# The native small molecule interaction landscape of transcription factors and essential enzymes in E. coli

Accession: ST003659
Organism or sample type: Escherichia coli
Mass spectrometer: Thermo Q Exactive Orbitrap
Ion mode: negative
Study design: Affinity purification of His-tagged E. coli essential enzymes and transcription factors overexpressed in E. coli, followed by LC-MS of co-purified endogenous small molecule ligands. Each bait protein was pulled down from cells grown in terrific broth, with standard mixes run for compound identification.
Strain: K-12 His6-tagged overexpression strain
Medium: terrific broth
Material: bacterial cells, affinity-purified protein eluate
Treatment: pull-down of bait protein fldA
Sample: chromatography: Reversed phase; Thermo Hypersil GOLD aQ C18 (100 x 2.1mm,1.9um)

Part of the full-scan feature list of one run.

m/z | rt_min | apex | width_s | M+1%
167.037 | 7.88 | 8.7e4 | 7 | -
241.056 | 7.88 | 7.6e4 | 5 | -
225.024 | 7.88 | 5.9e4 | 11 | -
257.066 | 7.90 | 5.3e4 | 43 | -
363.202 | 7.90 | 4.8e4 | 38 | -
125.899 | 7.92 | 1.2e5 | 20 | -
165.018 | 7.92 | 1.1e5 | 383 | -
247.009 | 7.92 | 7.7e4 | 73 | -
200.055 | 7.92 | 7.3e4 | 89 | -
389.076 | 7.92 | 7.0e4 | 19 | -
244.119 | 7.92 | 5.8e4 | 79 | -
144.054 | 7.92 | 4.8e4 | 19 | -
227.055 | 7.92 | 4.5e4 | 35 | -
174.076 | 7.92 | 4.3e4 | 332 | -
119.034 | 7.92 | 3.8e4 | 8 | -
405.213 | 7.94 | 6.0e4 | 54 | -
437.399 | 7.94 | 5.9e4 | 5 | -
311.223 | 7.94 | 5.7e4 | 62 | -
247.082 | 7.94 | 5.4e4 | 83 | -
216.087 | 7.94 | 5.1e4 | 49 | -
309.170 | 7.94 | 5.0e4 | 13 | -
145.086 | 7.94 | 4.8e4 | 17 | -
123.080 | 7.94 | 4.1e4 | 8 | -
170.118 | 7.96 | 5.2e4 | 60 | -
261.189 | 7.96 | 4.7e4 | 25 | -
247.118 | 7.98 | 4.3e4 | 17 | -
405.250 | 8.00 | 1.1e5 | 29 | -
219.087 | 8.00 | 7.0e4 | 158 | -
493.425 | 8.00 | 6.7e4 | 6 | -
341.251 | 8.00 | 6.5e4 | 64 | -
132.866 | 8.00 | 6.2e4 | 49 | -
475.178 | 8.00 | 5.8e4 | 47 | -
293.123 | 8.00 | 5.7e4 | 57 | -
231.050 | 8.00 | 5.1e4 | 36 | -
158.045 | 8.00 | 5.0e4 | 41 | -
196.061 | 8.00 | 4.9e4 | 38 | -
283.082 | 8.00 | 4.7e4 | 17 | -
345.246 | 8.02 | 8.1e4 | 25 | -
172.060 | 8.02 | 5.1e4 | 39 | -
230.945 | 8.02 | 4.8e4 | 25 | -
196.884 | 8.02 | 4.5e4 | 12 | -
155.946 | 8.02 | 4.3e4 | 16 | -
154.050 | 8.02 | 4.2e4 | 53 | -
317.037 | 8.04 | 8.2e4 | 24 | -
225.024 | 8.04 | 7.8e4 | 5 | -
201.039 | 8.04 | 5.3e4 | 45 | -
375.166 | 8.04 | 5.0e4 | 21 | -
381.337 | 8.04 | 4.8e4 | 12 | -
319.140 | 8.04 | 4.6e4 | 36 | -
174.076 | 8.06 | 4.7e4 | 10 | -
481.426 | 8.07 | 1.0e5 | 11 | -
244.997 | 8.07 | 9.7e4 | 20 | -
125.899 | 8.07 | 7.9e4 | 14 | -
305.124 | 8.07 | 6.0e4 | 85 | -
387.166 | 8.07 | 5.3e4 | 30 | -
151.987 | 8.07 | 5.2e4 | 17 | -
264.160 | 8.07 | 5.2e4 | 5 | -
245.139 | 8.07 | 5.2e4 | 5 | -
383.207 | 8.07 | 5.1e4 | 15 | -
125.096 | 8.07 | 4.3e4 | 39 | -
285.171 | 8.09 | 5.0e4 | 29 | -
495.441 | 8.11 | 5.6e4 | 5 | -
167.034 | 8.11 | 4.4e4 | 26 | -
551.467 | 8.13 | 6.6e4 | 8 | -
191.092 | 8.15 | 8.9e4 | 7 | -
191.107 | 8.15 | 7.5e4 | 53 | -
220.146 | 8.17 | 9.1e4 | 11 | -
275.204 | 8.17 | 6.1e4 | 25 | -
172.141 | 8.17 | 4.9e4 | 32 | -
299.258 | 8.21 | 5.8e4 | 10 | -
232.924 | 8.21 | 5.8e4 | 24 | -
197.117 | 8.23 | 5.0e4 | 23 | -
242.111 | 8.23 | 4.3e4 | 6 | -
158.126 | 8.23 | 4.3e4 | 8 | -
327.108 | 8.25 | 4.2e4 | 19 | -
199.133 | 8.27 | 9.8e4 | 447 | -
274.137 | 8.27 | 4.8e4 | 26 | -
177.091 | 8.27 | 4.3e4 | 23 | -
189.076 | 8.29 | 5.3e4 | 93 | -
385.223 | 8.29 | 4.8e4 | 29 | -
237.113 | 8.31 | 5.9e4 | 31 | -
255.160 | 8.31 | 5.5e4 | 17 | -
415.197 | 8.31 | 5.1e4 | 26 | -
162.055 | 8.31 | 4.9e4 | 71 | -
523.472 | 8.33 | 1.0e5 | 8 | -
125.899 | 8.33 | 7.9e4 | 9 | -
469.316 | 8.33 | 7.8e4 | 5 | -
179.070 | 8.33 | 6.4e4 | 51 | -
220.178 | 8.33 | 6.3e4 | 223 | -
450.223 | 8.33 | 5.9e4 | 24 | -
467.250 | 8.33 | 5.6e4 | 15 | -
341.233 | 8.33 | 4.9e4 | 19 | -
355.339 | 8.35 | 9.8e4 | 24 | -
325.165 | 8.35 | 8.0e4 | 55 | -
171.084 | 8.35 | 7.6e4 | 62 | -
265.034 | 8.35 | 7.6e4 | 27 | -
423.384 | 8.35 | 6.7e4 | 13 | -
369.155 | 8.35 | 6.5e4 | 48 | -
315.108 | 8.37 | 7.9e4 | 47 | -
138.055 | 8.37 | 5.4e4 | 66 | -
332.287 | 8.39 | 1.0e5 | 27 | -
198.113 | 8.39 | 6.7e4 | 68 | -
141.091 | 8.39 | 6.6e4 | 274 | -
216.095 | 8.39 | 6.3e4 | 46 | -
341.288 | 8.39 | 5.8e4 | 19 | -
215.128 | 8.39 | 5.4e4 | 57 | -
325.293 | 8.39 | 5.2e4 | 13 | -
261.134 | 8.41 | 1.1e5 | 97 | -
359.207 | 8.41 | 7.3e4 | 43 | -
399.202 | 8.41 | 6.4e4 | 28 | -
125.096 | 8.41 | 6.1e4 | 11 | -
285.171 | 8.41 | 5.8e4 | 11 | -
349.186 | 8.41 | 5.6e4 | 9 | -
181.086 | 8.45 | 6.2e4 | 7 | -
313.078 | 8.47 | 6.5e4 | 8 | -
371.207 | 8.53 | 6.7e4 | 49 | -
180.841 | 8.55 | 1.1e5 | 6 | -
327.236 | 8.55 | 1.1e5 | 71 | -
389.181 | 8.55 | 7.9e4 | 25 | -
138.018 | 8.55 | 6.2e4 | 11 | -
155.001 | 8.59 | 1.3e5 | 59 | -
243.051 | 8.59 | 7.1e4 | 6 | -
243.159 | 8.59 | 7.1e4 | 66 | -
135.893 | 8.61 | 1.2e5 | 23 | -
303.235 | 8.61 | 9.9e4 | 31 | -
257.066 | 8.61 | 8.9e4 | 22 | -
673.444 | 8.61 | 8.0e4 | 5 | -
479.287 | 8.61 | 7.8e4 | 10 | -
470.260 | 8.62 | 1.2e5 | 10 | -
477.289 | 8.62 | 1.0e5 | 42 | -
170.995 | 8.62 | 9.9e4 | 15 | -
357.319 | 8.64 | 1.2e5 | 47 | -
299.186 | 8.64 | 1.2e5 | 104 | -
461.257 | 8.64 | 1.2e5 | 17 | -
525.218 | 8.64 | 1.2e5 | 31 | -
715.591 | 8.64 | 1.1e5 | 36 | -
355.176 | 8.64 | 1.1e5 | 78 | -
227.165 | 8.64 | 1.1e5 | 43 | -
185.100 | 8.64 | 1.1e5 | 34 | -
359.298 | 8.64 | 1.0e5 | 35 | -
421.281 | 8.64 | 1.0e5 | 41 | -
327.108 | 8.64 | 9.9e4 | 8 | -
482.303 | 8.64 | 9.5e4 | 15 | -
173.956 | 8.64 | 9.2e4 | 22 | -
415.197 | 8.64 | 9.2e4 | 9 | -
229.144 | 8.64 | 8.9e4 | 31 | -
271.155 | 8.64 | 8.8e4 | 48 | -
361.186 | 8.64 | 7.8e4 | 13 | -
169.016 | 8.66 | 1.1e5 | 36 | -
151.987 | 8.66 | 1.0e5 | 31 | -
369.192 | 8.66 | 1.0e5 | 38 | -
315.181 | 8.66 | 1.0e5 | 54 | -
718.572 | 8.66 | 8.9e4 | 8 | -
401.181 | 8.68 | 9.3e4 | 20 | -
413.217 | 8.68 | 9.3e4 | 34 | -
556.303 | 8.70 | 1.0e5 | 16 | -
375.166 | 8.70 | 8.5e4 | 22 | -
330.255 | 8.72 | 9.8e4 | 43 | -
358.278 | 8.72 | 9.1e4 | 16 | -
168.019 | 8.72 | 8.7e4 | 35 | -
141.091 | 8.72 | 8.2e4 | 9 | -
431.228 | 8.72 | 8.1e4 | 16 | -
325.165 | 8.72 | 8.0e4 | 12 | -
402.006 | 8.74 | 1.1e5 | 19 | -
275.149 | 8.74 | 1.1e5 | 44 | -
339.145 | 8.74 | 1.1e5 | 31 | -
122.023 | 8.74 | 1.1e5 | 457 | -
341.124 | 8.74 | 1.0e5 | 19 | -
420.304 | 8.74 | 9.3e4 | 17 | -
355.140 | 8.74 | 8.6e4 | 35 | -
151.075 | 8.74 | 8.1e4 | 73 | -
688.492 | 8.76 | 1.3e5 | 17 | -
415.233 | 8.76 | 1.0e5 | 40 | -
374.272 | 8.76 | 1.0e5 | 15 | -
216.087 | 8.76 | 9.4e4 | 22 | -
746.462 | 8.76 | 8.5e4 | 34 | -
199.133 | 8.78 | 1.0e5 | 16 | -
551.343 | 8.78 | 9.6e4 | 26 | -
377.255 | 8.80 | 1.2e5 | 22 | -
385.186 | 8.80 | 1.2e5 | 73 | -
433.298 | 8.80 | 1.1e5 | 31 | -
529.267 | 8.82 | 1.1e5 | 50 | -
267.124 | 8.84 | 1.2e5 | 55 | -
207.138 | 8.84 | 9.8e4 | 37 | -
369.155 | 8.84 | 9.4e4 | 23 | -
283.191 | 8.86 | 1.1e5 | 38 | -
194.081 | 8.86 | 9.3e4 | 12 | -
227.055 | 8.86 | 9.3e4 | 9 | -
257.066 | 8.86 | 7.7e4 | 10 | -
212.056 | 8.88 | 1.0e5 | 31 | -
216.095 | 8.90 | 1.1e5 | 59 | -
283.082 | 8.90 | 9.4e4 | 10 | -
333.155 | 8.91 | 1.2e5 | 12 | -
178.993 | 8.91 | 1.0e5 | 34 | -
138.018 | 8.93 | 8.4e4 | 17 | -
369.191 | 8.93 | 7.7e4 | 8 | -
417.213 | 8.95 | 9.7e4 | 8 | -
461.257 | 8.95 | 8.7e4 | 6 | -
203.092 | 8.97 | 1.2e5 | 118 | -
153.018 | 8.97 | 1.1e5 | 16 | -
425.231 | 8.97 | 8.6e4 | 9 | -
303.108 | 8.99 | 1.1e5 | 80 | -
243.051 | 8.99 | 8.9e4 | 21 | -
297.098 | 9.01 | 1.1e5 | 45 | -
179.074 | 9.01 | 1.0e5 | 20 | -
451.548 | 9.01 | 9.7e4 | 6 | -
281.103 | 9.01 | 8.9e4 | 7 | -
151.042 | 9.05 | 8.6e4 | 9 | -
257.066 | 9.11 | 1.1e5 | 10 | -
130.050 | 9.11 | 1.0e5 | 20 | -
268.155 | 9.15 | 1.2e5 | 15 | -
135.893 | 9.15 | 1.2e5 | 19 | -
673.347 | 9.15 | 1.2e5 | 20 | -
361.186 | 9.15 | 1.1e5 | 8 | -
590.301 | 9.15 | 1.0e5 | 8 | -
201.039 | 9.15 | 9.7e4 | 22 | -
194.045 | 9.15 | 8.3e4 | 12 | -
339.144 | 9.15 | 8.2e4 | 6 | -
124.998 | 9.15 | 8.2e4 | 28 | -
174.076 | 9.17 | 1.1e5 | 17 | -
417.213 | 9.17 | 9.9e4 | 8 | -
227.055 | 9.17 | 7.8e4 | 19 | -
528.247 | 9.19 | 1.2e5 | 38 | -
127.002 | 9.19 | 1.1e5 | 13 | -
387.165 | 9.19 | 1.1e5 | 28 | -
161.893 | 9.19 | 1.0e5 | 8 | -
130.943 | 9.19 | 1.0e5 | 16 | -
514.304 | 9.19 | 9.9e4 | 7 | -
283.191 | 9.19 | 9.8e4 | 22 | -
248.080 | 9.20 | 1.2e5 | 9 | -
203.055 | 9.20 | 1.1e5 | 79 | -
244.119 | 9.20 | 1.1e5 | 19 | -
283.137 | 9.20 | 8.6e4 | 14 | -
137.985 | 9.22 | 1.2e5 | 38 | -
502.230 | 9.24 | 1.3e5 | 8 | -
152.985 | 9.24 | 1.1e5 | 56 | -
195.102 | 9.24 | 1.1e5 | 34 | -
243.051 | 9.24 | 1.0e5 | 17 | -
325.165 | 9.24 | 9.9e4 | 13 | -
355.140 | 9.24 | 9.7e4 | 13 | -
333.155 | 9.24 | 9.5e4 | 10 | -
241.217 | 9.24 | 8.1e4 | 13 | -
415.233 | 9.26 | 8.3e4 | 9 | -
146.023 | 9.28 | 8.9e4 | 21 | -
151.075 | 9.30 | 7.2e4 | 7 | -
283.082 | 9.32 | 1.1e5 | 25 | -
164.894 | 9.32 | 1.0e5 | 10 | -
149.002 | 9.38 | 9.9e4 | 17 | -
153.018 | 9.40 | 1.1e5 | 16 | -
279.163 | 9.42 | 1.2e5 | 20 | -
401.181 | 9.42 | 1.2e5 | 56 | -
194.045 | 9.42 | 1.2e5 | 24 | -
302.985 | 9.42 | 1.1e5 | 9 | -
118.013 | 9.42 | 1.1e5 | 31 | -
134.864 | 9.42 | 1.1e5 | 15 | -
329.143 | 9.42 | 1.1e5 | 15 | -
169.016 | 9.42 | 1.1e5 | 6 | -
275.150 | 9.42 | 1.1e5 | 30 | -
195.102 | 9.42 | 1.1e5 | 5 | -
281.103 | 9.42 | 1.1e5 | 23 | -
212.092 | 9.42 | 9.7e4 | 15 | -
154.013 | 9.42 | 8.7e4 | 17 | -
180.065 | 9.46 | 1.1e5 | 51 | -
118.991 | 9.46 | 8.3e4 | 10 | -
152.985 | 9.47 | 9.9e4 | 12 | -
747.438 | 9.47 | 9.9e4 | 12 | -
359.134 | 9.47 | 9.8e4 | 8 | -
126.029 | 9.47 | 7.8e4 | 7 | -
257.066 | 9.49 | 1.2e5 | 14 | -
179.045 | 9.49 | 1.2e5 | 21 | -
163.075 | 9.49 | 1.1e5 | 35 | -
385.150 | 9.49 | 8.1e4 | 6 | -
212.056 | 9.51 | 1.0e5 | 27 | -
274.137 | 9.55 | 9.4e4 | 13 | -
535.348 | 9.57 | 1.2e5 | 17 | -
339.290 | 9.57 | 1.2e5 | 23 | -
511.276 | 9.57 | 1.0e5 | 14 | -
665.297 | 9.57 | 9.7e4 | 16 | -
522.329 | 9.57 | 9.3e4 | 12 | -
130.050 | 9.57 | 8.5e4 | 32 | -
199.133 | 9.59 | 1.1e5 | 19 | -
220.082 | 9.59 | 1.1e5 | 27 | -
591.298 | 9.59 | 1.0e5 | 10 | -
529.287 | 9.59 | 9.7e4 | 8 | -
327.108 | 9.59 | 9.4e4 | 21 | -
341.124 | 9.61 | 1.1e5 | 10 | -
205.046 | 9.61 | 8.3e4 | 5 | -
587.255 | 9.63 | 1.2e5 | 31 | -
226.071 | 9.63 | 1.1e5 | 58 | -
581.317 | 9.63 | 9.7e4 | 13 | -
526.269 | 9.63 | 9.4e4 | 12 | -
657.315 | 9.63 | 8.1e4 | 10 | -
689.556 | 9.65 | 1.2e5 | 13 | -
389.181 | 9.65 | 1.0e5 | 22 | -
169.032 | 9.69 | 8.2e4 | 9 | -
325.165 | 9.69 | 8.1e4 | 12 | -
212.092 | 9.69 | 7.3e4 | 9 | -
283.191 | 9.71 | 1.1e5 | 12 | -
465.270 | 9.78 | 1.3e5 | 15 | -
169.069 | 9.78 | 1.0e5 | 30 | -
240.059 | 9.78 | 1.0e5 | 14 | -
144.040 | 9.78 | 8.2e4 | 10 | -
577.359 | 9.78 | 8.2e4 | 14 | -
689.556 | 9.80 | 1.2e5 | 6 | -
112.998 | 9.80 | 1.1e5 | 9 | -
302.984 | 9.80 | 1.1e5 | 16 | -
257.066 | 9.80 | 9.6e4 | 7 | -
361.150 | 9.82 | 1.1e5 | 6 | -
179.045 | 9.82 | 1.0e5 | 15 | -
373.150 | 9.82 | 8.8e4 | 20 | -
136.941 | 9.82 | 8.2e4 | 8 | -
573.268 | 9.84 | 1.1e5 | 6 | -
279.163 | 9.86 | 9.8e4 | 10 | -
154.013 | 9.88 | 8.7e4 | 8 | -
